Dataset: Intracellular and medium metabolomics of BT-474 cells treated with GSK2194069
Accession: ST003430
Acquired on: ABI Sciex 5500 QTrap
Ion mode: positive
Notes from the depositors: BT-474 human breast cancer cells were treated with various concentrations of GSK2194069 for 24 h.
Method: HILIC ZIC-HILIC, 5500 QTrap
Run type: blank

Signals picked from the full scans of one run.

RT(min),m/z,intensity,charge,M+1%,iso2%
3.57,86.096,2.0e3,-,-,-
3.75,86.096,2.2e3,-,-,-
3.91,69.070,1.3e3,-,-,-
4.04,86.096,2.7e3,-,-,-
4.41,69.070,2.0e3,-,-,-
4.62,86.096,1.4e3,-,-,-
6.79,90.055,7.0e4,-,-,-
6.80,122.027,5.3e4,-,-,-
7.23,76.039,3.2e4,-,-,-
10.22,60.080,2.1e3,-,-,-
